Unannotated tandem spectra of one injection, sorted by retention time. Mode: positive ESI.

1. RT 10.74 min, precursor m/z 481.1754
strong (>30%): 371.2058 425.1182
medium (5-30%): 369.1827 370.2000 424.2036 448.1585 449.1964

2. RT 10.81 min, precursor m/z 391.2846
strong (>30%): 147.0291 335.0811 373.3795
medium (5-30%): 161.0434 179.0299 193.1066 279.2708 281.1926 294.9113 336.0674 347.2711 359.0855 361.9676 374.0802

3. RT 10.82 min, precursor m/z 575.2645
strong (>30%): 479.2615 519.2890 557.4207
medium (5-30%): 490.2034 498.8562 512.2350 514.5351 515.3515 518.0923 531.0487 539.2961 547.1674 556.6152 558.6031

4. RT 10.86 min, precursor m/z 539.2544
strong (>30%): 370.1852 371.1884
medium (5-30%): 104.1071 184.0721 191.0758 252.2207 311.2343 369.1820 385.2712 418.0435 448.1787 449.1776 479.1938 481.2002

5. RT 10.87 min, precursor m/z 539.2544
strong (>30%): 480.2481 481.2618
medium (5-30%): 385.2554 521.1287 522.2130
weak (<5%): 479.0948 495.2995

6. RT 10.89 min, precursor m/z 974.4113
strong (>30%): 690.4312 740.9664 794.2985 812.2963 844.6046 884.6233 887.6813 916.8669 924.9154 929.7229 938.8152 955.5214 957.6849 965.2738

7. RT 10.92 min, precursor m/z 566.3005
strong (>30%): 369.1810 461.2033 479.2129
medium (5-30%): 102.1270 124.9376 181.0257 447.1665
weak (<5%): 142.9486 260.8342

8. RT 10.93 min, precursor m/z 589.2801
strong (>30%): 111.0917
medium (5-30%): 501.1767

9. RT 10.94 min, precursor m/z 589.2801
strong (>30%): 401.2346 462.2659 479.2975 501.1919 529.1982 536.4125 545.4285 571.2070 572.1027
medium (5-30%): 287.1736 461.1128 502.3265 521.0564 531.2365

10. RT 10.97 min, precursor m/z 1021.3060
strong (>30%): 542.2034 543.1166
medium (5-30%): 541.1663

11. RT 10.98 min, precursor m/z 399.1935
strong (>30%): 299.2492 343.1238
medium (5-30%): 199.0656

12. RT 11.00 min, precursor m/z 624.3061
strong (>30%): 362.1516 479.3341 542.0319 606.5617
medium (5-30%): 369.2909 476.8864 522.6486 533.5686 539.5317 544.2731 582.2756 585.9470 594.1083 616.0682

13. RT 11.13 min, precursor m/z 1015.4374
strong (>30%): 636.2996 834.4928 835.4205 840.0684 840.6823 869.2374 927.7206 928.4974 929.4353 930.3665 942.7975 979.1100 997.4155 998.7994

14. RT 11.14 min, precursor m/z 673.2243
strong (>30%): 116.9679 195.0356 209.0513
medium (5-30%): 431.2144 588.2182
weak (<5%): 493.1359 501.1893 673.2313

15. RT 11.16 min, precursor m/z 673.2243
strong (>30%): 195.0372 209.0855 479.3362 490.3303 588.2888 655.0816 655.8380 656.5808
medium (5-30%): 493.2795 553.3152 610.5127 630.1511 638.2119 641.3609

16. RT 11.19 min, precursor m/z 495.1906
strong (>30%): 439.1135
medium (5-30%): 369.1691 495.1841

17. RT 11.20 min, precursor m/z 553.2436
strong (>30%): 495.2055
medium (5-30%): 461.3704 479.2865 480.3011 535.3969
weak (<5%): 534.4710 536.3309

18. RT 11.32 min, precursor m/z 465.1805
strong (>30%): 387.1815 433.1605
medium (5-30%): 409.1328

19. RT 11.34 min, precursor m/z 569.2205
strong (>30%): 207.9981 481.2314 482.2351
medium (5-30%): 120.9661 189.9875 195.0023 214.9476 361.2737 369.1670 383.2547 401.2643 463.2212 464.2234 477.1779

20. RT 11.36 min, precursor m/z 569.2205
strong (>30%): 463.2614 464.2882 481.2148 482.2375 550.3343 551.3222
medium (5-30%): 207.9924 393.1434 477.2565 479.3252 480.2014 524.8356 537.2490 560.1584

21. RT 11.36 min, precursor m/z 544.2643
strong (>30%): 207.9978 457.2320 544.2653
medium (5-30%): 337.2734 439.2212
weak (<5%): 120.9661 377.2658

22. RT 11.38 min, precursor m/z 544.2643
strong (>30%): 439.2057 457.3064 526.2882
medium (5-30%): 208.0181
weak (<5%): 527.0699

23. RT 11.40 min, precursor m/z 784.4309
strong (>30%): 208.0353 306.1261 577.5012 599.6510 601.8597 606.5723 628.5747 679.4813 690.0421 724.2954 756.3202 766.3816 767.4453
medium (5-30%): 697.2906

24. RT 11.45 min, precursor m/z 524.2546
strong (>30%): 506.3208
medium (5-30%): 258.0671 339.2359 370.3777 463.3165 464.2995 479.2666 480.5363 481.3978 505.5889 507.2149 508.5774
weak (<5%): 351.1053 494.0640

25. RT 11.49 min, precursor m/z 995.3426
strong (>30%): 618.4164 809.9891 833.2472 848.1053 849.6025 907.8019 909.1066 910.5897 951.4015 952.5999 959.7910 973.0304 977.0464 978.0592

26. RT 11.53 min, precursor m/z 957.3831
strong (>30%): 777.2520 872.3811 939.0096
medium (5-30%): 259.0923 810.4171 852.8813 869.5013 870.6426 877.8672 891.7043 925.0248 925.6396 939.8356 941.4530

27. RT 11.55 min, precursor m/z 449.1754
strong (>30%): 392.0800 393.1730
medium (5-30%): 182.1451 243.0373 321.2909 337.1403 371.2259 389.1409 391.3648 406.1159 413.1292 417.4552 431.3825 438.5087

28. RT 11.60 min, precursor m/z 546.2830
strong (>30%): 361.2697 528.2838
medium (5-30%): 269.1629 287.1990 441.2284 529.2971
weak (<5%): 459.3485

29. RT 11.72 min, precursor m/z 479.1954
strong (>30%): 369.1855
medium (5-30%): 423.1013 447.1886

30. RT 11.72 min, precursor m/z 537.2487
strong (>30%): 369.1814
medium (5-30%): 149.0447 281.0503 282.0502 299.0598 300.0632 416.0365 447.1683
weak (<5%): 190.1589 207.2247 345.9671 415.0298 450.2308

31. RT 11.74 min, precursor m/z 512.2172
strong (>30%): 456.1284 495.3461
medium (5-30%): 184.0264 327.2524 409.1994 441.3118 452.1924 455.2800 494.2588 503.6558
weak (<5%): 346.9659 365.1771 386.1653 436.0511

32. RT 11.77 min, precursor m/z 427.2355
strong (>30%): 269.1670
medium (5-30%): 129.0105 286.2655 287.1848 409.2673
weak (<5%): 111.0275

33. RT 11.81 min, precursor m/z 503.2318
strong (>30%): 447.1901 485.2795 503.2280
medium (5-30%): 217.0338 353.2578 362.3610 429.3030 486.3715

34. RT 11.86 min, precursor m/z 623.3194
strong (>30%): 509.2713 605.3583
medium (5-30%): 363.3875 443.2370 477.2728 503.2805 538.1010 539.2397 541.1397 563.1297 564.8873 565.6869 578.7530 606.2279

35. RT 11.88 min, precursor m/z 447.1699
strong (>30%): 391.1459
medium (5-30%): 289.1655 307.2388 335.0938 353.1675 369.3030 429.2538

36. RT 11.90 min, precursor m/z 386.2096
strong (>30%): 313.1696 369.1866
medium (5-30%): 367.6622

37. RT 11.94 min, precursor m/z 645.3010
strong (>30%): 465.2347
medium (5-30%): 282.9678 403.3820 627.3185

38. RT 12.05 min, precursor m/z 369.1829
strong (>30%): 369.1855
medium (5-30%): 180.9594 280.9945 327.0759
weak (<5%): 147.1264 249.1036 313.1818 333.3315 337.1588 351.1939

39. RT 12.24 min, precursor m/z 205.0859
strong (>30%): 135.1769 145.0902 147.0783 163.0964 163.9831 188.2253 200.2366 202.2506
medium (5-30%): 141.1763 143.9643 148.1816

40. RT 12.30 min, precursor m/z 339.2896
strong (>30%): 247.2234 265.2033 283.2122 321.2054
medium (5-30%): 109.0556 121.0904 123.1158 149.0889 151.1634 165.1556 191.1279 219.2207 279.0940 303.1755

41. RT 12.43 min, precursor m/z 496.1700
strong (>30%): 184.0731 185.0766 186.0775
medium (5-30%): 104.1071 181.0262 314.1226 370.1858 440.1312
weak (<5%): 313.1193

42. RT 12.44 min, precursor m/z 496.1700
strong (>30%): 184.0147 440.0914 477.3643 478.3457 479.2389
medium (5-30%): 185.0172 186.0675 311.3201 370.2152 439.0899

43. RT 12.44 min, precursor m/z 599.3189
strong (>30%): 313.1200 541.1173 543.1897
medium (5-30%): 98.9842 109.0293 173.0205 181.0260 261.0369 283.1093 335.0706 339.2890 369.1842 487.1267 572.8306

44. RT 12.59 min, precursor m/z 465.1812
strong (>30%): 387.1675 409.2006 433.1803

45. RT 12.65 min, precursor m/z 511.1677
strong (>30%): 195.0237 455.1049 511.1678
medium (5-30%): 142.9926 211.0186 225.0341
weak (<5%): 245.0938

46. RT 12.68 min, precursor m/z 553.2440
strong (>30%): 495.1876 535.3826
medium (5-30%): 206.0442 415.3438 446.3022 461.2604 480.1010 488.7614 493.2821 494.4980 522.7106 536.2310 537.9940 544.6667

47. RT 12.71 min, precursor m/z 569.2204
strong (>30%): 481.2948 482.2672 511.3288 551.3089 560.2565 560.9724
medium (5-30%): 463.2870 464.2731 497.2689 509.3243 510.3443 513.2961 550.4551 552.0843

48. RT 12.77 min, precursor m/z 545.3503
strong (>30%): 439.1624 484.4141 527.5263
medium (5-30%): 191.1470 300.9379 353.2952 400.2650 413.2732 425.7828 442.2767 457.3197 458.3507 483.1877 498.8201

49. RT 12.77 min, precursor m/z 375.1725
strong (>30%): 263.0467 319.1093
medium (5-30%): 375.1719

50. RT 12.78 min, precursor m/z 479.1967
strong (>30%): 369.1553 423.1117
medium (5-30%): 447.1239 479.1992
weak (<5%): 367.0517

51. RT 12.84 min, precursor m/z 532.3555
strong (>30%): 375.1715 431.2339
medium (5-30%): 319.1090 487.2964

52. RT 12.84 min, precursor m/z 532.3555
strong (>30%): 487.3147
medium (5-30%): 431.2511

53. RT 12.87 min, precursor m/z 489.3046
strong (>30%): 376.1742 377.1776
medium (5-30%): 319.1076 320.1125 321.1148 375.1744 433.2394

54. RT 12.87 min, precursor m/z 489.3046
strong (>30%): 432.3086 433.2575
medium (5-30%): 376.1895 377.2450

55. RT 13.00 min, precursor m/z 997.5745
strong (>30%): 509.2786 510.2818 511.2851
medium (5-30%): 504.3151 959.4893
weak (<5%): 454.2171

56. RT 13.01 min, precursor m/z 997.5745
strong (>30%): 509.3413 510.3911 511.3490 940.6080 941.4750
medium (5-30%): 902.4119 939.7230 942.5565 971.1461 979.9764
weak (<5%): 660.4423 952.7546

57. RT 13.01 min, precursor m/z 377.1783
strong (>30%): 264.0497 265.0520 320.1120 321.1149 377.1774
medium (5-30%): 263.0462

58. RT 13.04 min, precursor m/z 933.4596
strong (>30%): 161.0363 335.0434 375.1723 391.1063 431.2320 447.1690
medium (5-30%): 179.0470 196.8123 253.1178 259.0121 319.1062 402.8344 589.2833 628.7650

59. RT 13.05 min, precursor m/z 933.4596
strong (>30%): 391.1746 447.3552
medium (5-30%): 374.9952 420.3958 487.3968 591.3250 635.2698 783.5996 832.1863 873.1666 901.6483 904.9424 915.3651 919.8993

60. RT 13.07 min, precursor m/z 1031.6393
strong (>30%): 975.5625 976.5886 1013.7377
medium (5-30%): 291.1026 544.2529 545.1918 706.2129 786.4858 872.5510 920.7296 957.7109 974.2721 1012.7318 1014.7340

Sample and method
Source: Homo sapiens
Acquired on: LTQ Orbitrap Velos
Treatment: mock infection
Time: 36 h
Material: cultured lung cells, lipid extract
Strain: Calu-3
Extract: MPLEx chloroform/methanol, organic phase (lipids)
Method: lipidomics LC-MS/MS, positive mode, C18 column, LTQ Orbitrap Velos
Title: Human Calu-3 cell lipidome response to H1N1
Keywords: omics, lipidomics, H7N9
